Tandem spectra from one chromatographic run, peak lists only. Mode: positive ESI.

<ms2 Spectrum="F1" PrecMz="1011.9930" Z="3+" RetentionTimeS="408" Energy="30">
<peak_mz>284.1861 285.1823 367.2604 385.2689 476.3167 476.8178 517.3583 567.3682 568.3612 617.9105 618.4073 658.9468 659.4546 750.5120 759.4974 760.0011 817.1990 868.5486 911.9351 1012.0005 1013.6519 1151.7325 1152.7343 1168.5874 1334.8353 1426.4545 1426.9237 1434.9276</peak_mz>
<rel_int>24.24 20.64 13.80 38.39 16.38 15.22 17.88 15.15 23.84 18.88 26.67 13.74 15.41 13.96 17.90 20.55 13.05 13.93 19.59 100.00 13.40 19.07 14.47 10.18 12.05 12.18 17.90 11.75</rel_int>
</ms2>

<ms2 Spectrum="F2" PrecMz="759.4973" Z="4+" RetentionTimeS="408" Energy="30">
<peak_mz>245.7859 270.2046 284.1856 334.7263 361.2690 385.2682 461.8514 474.7395 476.3200 476.8210 477.3196 485.2901 517.8571 601.3978 618.5143 684.2029 695.7867 759.4977 768.4721 868.5632 951.2737 951.6083 951.9441 1001.6506 1151.7283 1203.9817 1720.8401</peak_mz>
<rel_int>8.21 8.79 15.81 8.26 8.42 10.55 7.17 7.76 20.40 17.33 7.97 11.24 11.86 11.94 16.50 8.56 14.95 100.00 10.20 15.85 13.16 21.63 9.31 14.49 10.24 9.67 9.27</rel_int>
</ms2>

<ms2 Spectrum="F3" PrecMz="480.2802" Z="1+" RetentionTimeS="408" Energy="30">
<peak_mz>59.0603 63.9216 310.7634 355.2528</peak_mz>
<rel_int>100.00 78.12 83.30 69.82</rel_int>
</ms2>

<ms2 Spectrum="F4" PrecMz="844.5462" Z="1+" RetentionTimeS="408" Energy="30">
<peak_mz>146.9825 184.0732 185.0767 222.0144 661.4813 785.4690</peak_mz>
<rel_int>2.33 100.00 4.54 2.77 30.62 13.02</rel_int>
</ms2>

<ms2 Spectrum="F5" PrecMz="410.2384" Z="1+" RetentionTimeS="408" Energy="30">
<peak_mz>50.8778 54.6770 60.5200 68.5709 105.9838 145.5583 297.1711</peak_mz>
<rel_int>91.55 90.82 93.31 100.00 89.06 88.72 90.23</rel_int>
</ms2>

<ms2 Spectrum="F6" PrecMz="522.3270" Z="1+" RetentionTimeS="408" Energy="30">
<peak_mz>66.0399 88.1119 97.0649 99.0427</peak_mz>
<rel_int>85.89 100.00 72.41 69.14</rel_int>
</ms2>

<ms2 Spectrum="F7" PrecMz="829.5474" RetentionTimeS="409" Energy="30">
<peak_mz>125.0002 184.0732 185.0766 186.0781 219.1747</peak_mz>
<rel_int>2.62 100.00 18.97 8.08 6.10</rel_int>
</ms2>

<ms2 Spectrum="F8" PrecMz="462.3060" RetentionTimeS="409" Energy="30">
<peak_mz>59.0606 88.1121 123.0807 260.2523 287.7177</peak_mz>
<rel_int>38.28 100.00 33.94 29.79 28.30</rel_int>
</ms2>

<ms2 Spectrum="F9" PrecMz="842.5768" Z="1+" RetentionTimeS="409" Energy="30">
<peak_mz>133.9478 161.8637 184.0526 184.0732 185.0777 237.7923 370.6780 660.4669 661.4778 784.4622</peak_mz>
<rel_int>3.00 2.84 6.48 100.00 7.76 3.68 3.21 7.23 6.25 6.16</rel_int>
</ms2>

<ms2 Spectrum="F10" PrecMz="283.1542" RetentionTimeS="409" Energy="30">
<peak_mz>74.2588 123.0806 283.1516</peak_mz>
<rel_int>66.85 97.95 100.00</rel_int>
</ms2>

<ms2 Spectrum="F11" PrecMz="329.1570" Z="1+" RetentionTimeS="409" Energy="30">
<peak_mz>61.0601 77.8543 98.1435 242.0166</peak_mz>
<rel_int>89.89 95.90 83.35 100.00</rel_int>
</ms2>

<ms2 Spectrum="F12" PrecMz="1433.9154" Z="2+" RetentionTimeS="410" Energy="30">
<peak_mz>202.1081 216.1224 284.1859 285.1811 298.1996 367.2597 385.2715 485.2853 499.3019 568.3640 581.3820 668.4524 782.4802 783.4795 851.5394 864.5660 1134.7133 1241.7806 1317.8687 1326.3538 1326.8527 1433.9216 1719.0846 2116.3108 2399.5256 2568.6299 2569.6030 2683.6350</peak_mz>
<rel_int>8.59 16.11 4.94 15.04 9.40 4.91 11.70 4.31 7.23 5.04 3.74 3.57 3.89 3.23 3.13 3.31 4.01 3.98 3.24 5.28 3.81 100.00 3.34 3.88 3.79 3.56 3.58 3.30</rel_int>
</ms2>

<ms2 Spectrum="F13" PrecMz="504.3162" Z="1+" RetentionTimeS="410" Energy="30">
<peak_mz>57.9848 88.1120 97.0649 99.0442 396.2500</peak_mz>
<rel_int>42.68 100.00 43.21 44.53 60.06</rel_int>
</ms2>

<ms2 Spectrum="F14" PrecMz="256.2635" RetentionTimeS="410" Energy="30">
<peak_mz>138.9301 146.7787 239.2136 256.2624</peak_mz>
<rel_int>19.15 17.90 19.69 100.00</rel_int>
</ms2>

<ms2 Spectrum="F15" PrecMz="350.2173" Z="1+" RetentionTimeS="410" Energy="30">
<peak_mz>50.0742 82.5534 281.8450</peak_mz>
<rel_int>87.45 100.00 84.67</rel_int>
</ms2>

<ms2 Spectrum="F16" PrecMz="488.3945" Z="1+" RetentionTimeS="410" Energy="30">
<peak_mz>59.0602 88.1117 169.9575 175.0979</peak_mz>
<rel_int>64.75 100.00 45.75 37.94</rel_int>
</ms2>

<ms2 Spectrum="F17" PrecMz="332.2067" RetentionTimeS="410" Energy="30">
<peak_mz>88.1122 159.9815 169.0870 206.2401</peak_mz>
<rel_int>91.65 59.33 100.00 70.41</rel_int>
</ms2>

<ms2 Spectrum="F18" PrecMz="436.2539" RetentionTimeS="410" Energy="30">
<peak_mz>74.0962 76.9620 149.0228 290.3646</peak_mz>
<rel_int>31.32 20.02 100.00 19.18</rel_int>
</ms2>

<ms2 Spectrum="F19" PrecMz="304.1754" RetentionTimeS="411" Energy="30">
<peak_mz>55.0291 87.3050 101.6874 108.2392 120.5894 181.4943 192.2880 224.0998</peak_mz>
<rel_int>93.85 100.00 95.80 85.30 84.52 95.17 94.78 89.21</rel_int>
</ms2>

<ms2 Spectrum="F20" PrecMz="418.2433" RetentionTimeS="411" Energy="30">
<peak_mz>88.1121 93.8647 101.0891 159.2046</peak_mz>
<rel_int>100.00 54.05 56.84 61.87</rel_int>
</ms2>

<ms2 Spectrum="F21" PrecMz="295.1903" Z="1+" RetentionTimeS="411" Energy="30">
<peak_mz>56.2375 61.4721 66.7271 153.4422 223.3685</peak_mz>
<rel_int>100.00 90.44 95.38 98.87 92.95</rel_int>
</ms2>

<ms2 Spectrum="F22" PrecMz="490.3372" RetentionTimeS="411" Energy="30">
<peak_mz>53.0620 74.0965 88.1118 161.0920 254.7946</peak_mz>
<rel_int>44.21 53.61 100.00 44.87 40.97</rel_int>
</ms2>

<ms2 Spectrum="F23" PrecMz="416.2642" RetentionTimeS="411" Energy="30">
<peak_mz>59.0605 62.9998 88.1120 119.0851 124.1257 255.0869 285.1377</peak_mz>
<rel_int>39.94 40.94 100.00 46.19 38.89 41.94 41.26</rel_int>
</ms2>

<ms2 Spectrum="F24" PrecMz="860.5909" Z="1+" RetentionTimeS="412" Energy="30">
<peak_mz>184.0732 622.6283 802.5374</peak_mz>
<rel_int>100.00 2.31 4.52</rel_int>
</ms2>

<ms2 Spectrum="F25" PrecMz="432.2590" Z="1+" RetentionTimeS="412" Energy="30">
<peak_mz>52.2072 88.1119 113.5073 125.1935 218.6918 267.9522 355.2861</peak_mz>
<rel_int>29.44 100.00 32.45 32.15 34.77 33.35 42.85</rel_int>
</ms2>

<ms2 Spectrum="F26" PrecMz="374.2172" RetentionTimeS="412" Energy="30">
<peak_mz>55.9685 88.1120 168.1838 175.7858</peak_mz>
<rel_int>35.47 100.00 38.16 46.24</rel_int>
</ms2>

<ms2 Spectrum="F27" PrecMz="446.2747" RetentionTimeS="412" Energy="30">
<peak_mz>59.0605 73.0462 88.1119 386.3416</peak_mz>
<rel_int>39.45 33.57 100.00 65.77</rel_int>
</ms2>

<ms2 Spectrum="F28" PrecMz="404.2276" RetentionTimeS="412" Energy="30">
<peak_mz>67.9737 88.1121 101.9764 195.2413 310.6606</peak_mz>
<rel_int>34.50 100.00 35.57 40.14 34.57</rel_int>
</ms2>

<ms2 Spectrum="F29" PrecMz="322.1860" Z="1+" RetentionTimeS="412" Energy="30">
<peak_mz>57.0334 121.1363 165.1546 300.3248</peak_mz>
<rel_int>100.00 84.81 98.24 94.24</rel_int>
</ms2>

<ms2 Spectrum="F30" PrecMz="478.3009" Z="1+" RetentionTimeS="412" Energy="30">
<peak_mz>53.4511 64.2535 67.4526 78.7330 88.1117 104.4142 108.4589 116.2915 123.0806 128.9748 182.6652 249.6975</peak_mz>
<rel_int>15.84 18.85 16.20 15.84 100.00 17.92 18.48 19.18 16.81 16.04 18.30 15.76</rel_int>
</ms2>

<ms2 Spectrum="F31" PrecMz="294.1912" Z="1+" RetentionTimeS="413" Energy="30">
<peak_mz>58.1289 160.1380 180.4951 181.8652 197.1271</peak_mz>
<rel_int>100.00 86.77 86.08 93.85 91.50</rel_int>
</ms2>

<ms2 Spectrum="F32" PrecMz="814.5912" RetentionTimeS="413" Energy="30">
<peak_mz>86.0963 124.9996 184.0733</peak_mz>
<rel_int>3.70 2.05 100.00</rel_int>
</ms2>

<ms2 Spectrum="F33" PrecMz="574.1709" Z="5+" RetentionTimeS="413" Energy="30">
<peak_mz>202.1070 284.1870 431.6535 442.0262 531.1577 574.1719 1502.4109</peak_mz>
<rel_int>53.60 52.47 62.77 61.98 78.23 100.00 61.92</rel_int>
</ms2>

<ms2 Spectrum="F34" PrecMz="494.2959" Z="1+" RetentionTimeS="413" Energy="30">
<peak_mz>97.0651 212.8470 378.3067 449.7301</peak_mz>
<rel_int>100.00 73.97 82.03 86.82</rel_int>
</ms2>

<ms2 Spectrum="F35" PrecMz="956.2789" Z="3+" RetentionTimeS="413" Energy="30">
<peak_mz>202.1073 216.1235 284.1859 285.1820 298.2010 367.2595 385.2736 485.2858 567.3653 728.9663 768.4730 816.5170 817.5297 855.5514 868.5587 884.2426 884.5665 884.9070 885.2494 956.2838 1051.6276 1284.3025 1284.8282 1342.3224 1434.9117 1483.1011 1744.2664 1834.1285</peak_mz>
<rel_int>24.00 24.68 9.63 15.75 7.26 7.23 10.33 11.43 7.77 5.35 8.67 10.21 7.55 8.95 6.07 7.36 10.55 8.99 5.56 100.00 5.17 5.77 7.21 5.08 6.79 5.25 6.53 6.14</rel_int>
</ms2>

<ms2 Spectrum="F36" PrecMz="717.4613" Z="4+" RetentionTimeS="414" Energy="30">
<peak_mz>202.1071 216.1226 220.2870 248.0625 325.7231 334.7281 485.2830 568.0335 639.7349 663.4348 663.6826 717.4573 768.4684 771.8695 838.8223 1017.8198 1346.1689</peak_mz>
<rel_int>15.54 12.17 9.35 9.70 11.92 15.77 19.85 13.67 10.74 13.55 11.87 100.00 11.57 11.49 10.31 11.11 10.63</rel_int>
</ms2>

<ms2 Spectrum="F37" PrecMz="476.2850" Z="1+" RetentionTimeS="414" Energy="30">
<peak_mz>88.1121 97.0646 115.0749 137.9685 356.2348 391.4610 396.9333</peak_mz>
<rel_int>100.00 78.76 79.69 64.01 73.73 75.44 63.92</rel_int>
</ms2>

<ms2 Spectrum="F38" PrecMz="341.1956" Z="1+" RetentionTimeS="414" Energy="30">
<peak_mz>84.0100 93.6973 153.9086 160.6487</peak_mz>
<rel_int>100.00 87.83 90.89 90.17</rel_int>
</ms2>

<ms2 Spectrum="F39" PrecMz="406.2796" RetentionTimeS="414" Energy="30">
<peak_mz>71.9847 88.1119 100.9160 105.0499 190.7905 276.1775</peak_mz>
<rel_int>58.54 100.00 48.93 50.20 53.86 45.85</rel_int>
</ms2>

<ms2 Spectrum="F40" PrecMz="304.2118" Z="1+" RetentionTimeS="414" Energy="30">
<peak_mz>64.1163 67.1226 71.1239 121.5166 178.9482 233.5015 239.8946</peak_mz>
<rel_int>90.09 87.16 88.38 93.36 94.63 100.00 88.62</rel_int>
</ms2>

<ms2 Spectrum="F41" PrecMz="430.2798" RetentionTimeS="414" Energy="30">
<peak_mz>58.5411 59.0796 88.1122 91.8164 141.6327 148.5710 319.4805 343.5188</peak_mz>
<rel_int>51.37 38.35 100.00 38.87 40.14 36.04 42.53 45.83</rel_int>
</ms2>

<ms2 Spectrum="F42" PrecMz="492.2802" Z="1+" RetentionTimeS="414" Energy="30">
<peak_mz>52.9194 88.1122 102.1280 169.0636 258.0443 425.7134</peak_mz>
<rel_int>55.18 100.00 78.86 56.25 61.18 60.01</rel_int>
</ms2>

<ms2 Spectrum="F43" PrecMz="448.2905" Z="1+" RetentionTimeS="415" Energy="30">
<peak_mz>50.7033 61.2292 70.8998 88.1118 97.0651 107.6684 165.2176</peak_mz>
<rel_int>33.69 30.74 31.81 100.00 37.43 32.08 30.69</rel_int>
</ms2>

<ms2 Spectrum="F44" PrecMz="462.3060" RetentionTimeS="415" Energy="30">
<peak_mz>88.1123 99.0440 102.1275 160.0695</peak_mz>
<rel_int>100.00 52.49 62.35 48.95</rel_int>
</ms2>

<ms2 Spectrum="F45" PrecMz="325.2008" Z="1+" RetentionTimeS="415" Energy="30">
<peak_mz>58.9571 67.9416 109.1018 125.8817 139.1134 143.0206 247.2427</peak_mz>
<rel_int>94.82 78.96 89.26 100.00 78.71 73.78 79.54</rel_int>
</ms2>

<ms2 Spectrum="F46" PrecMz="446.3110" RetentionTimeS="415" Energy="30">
<peak_mz>88.1117 102.1284 164.1418 192.2275 318.3882 386.3409</peak_mz>
<rel_int>35.23 14.71 12.47 11.85 14.05 100.00</rel_int>
</ms2>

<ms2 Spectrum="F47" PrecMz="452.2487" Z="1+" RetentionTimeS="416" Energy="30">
<peak_mz>62.4198 62.9031 235.5166 239.1481 311.2300</peak_mz>
<rel_int>95.41 92.87 85.64 100.00 85.01</rel_int>
</ms2>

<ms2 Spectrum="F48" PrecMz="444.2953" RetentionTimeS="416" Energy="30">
<peak_mz>109.0229 145.9712 215.1545 348.2954 363.1941</peak_mz>
<rel_int>86.96 100.00 85.94 88.62 77.39</rel_int>
</ms2>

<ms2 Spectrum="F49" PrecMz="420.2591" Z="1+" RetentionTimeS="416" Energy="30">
<peak_mz>57.5530 113.0598 119.2084 325.2769</peak_mz>
<rel_int>80.96 100.00 93.36 87.79</rel_int>
</ms2>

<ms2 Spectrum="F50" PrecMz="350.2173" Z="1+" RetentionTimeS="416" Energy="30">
<peak_mz>63.4527 67.4141 73.8130 82.9737 97.7837 139.6785 142.7874 172.5409 293.3625</peak_mz>
<rel_int>96.44 80.62 78.96 84.91 89.75 87.40 94.82 100.00 93.12</rel_int>
</ms2>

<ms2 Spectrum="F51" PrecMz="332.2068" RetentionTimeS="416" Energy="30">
<peak_mz>88.1120 169.0869 250.8525</peak_mz>
<rel_int>80.86 100.00 52.54</rel_int>
</ms2>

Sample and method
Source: Caenorhabditis elegans
Mass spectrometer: Thermo Orbitrap ID-X Tribrid
Material: whole worms (day 1 adults)
Genotype: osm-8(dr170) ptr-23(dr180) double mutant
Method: positive mode lipidomics, C18
Medium: NGM plates with OP50, 51 mM NaCl
Time: day 1 adult
Run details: sample source: C.Elegans tissue
Project: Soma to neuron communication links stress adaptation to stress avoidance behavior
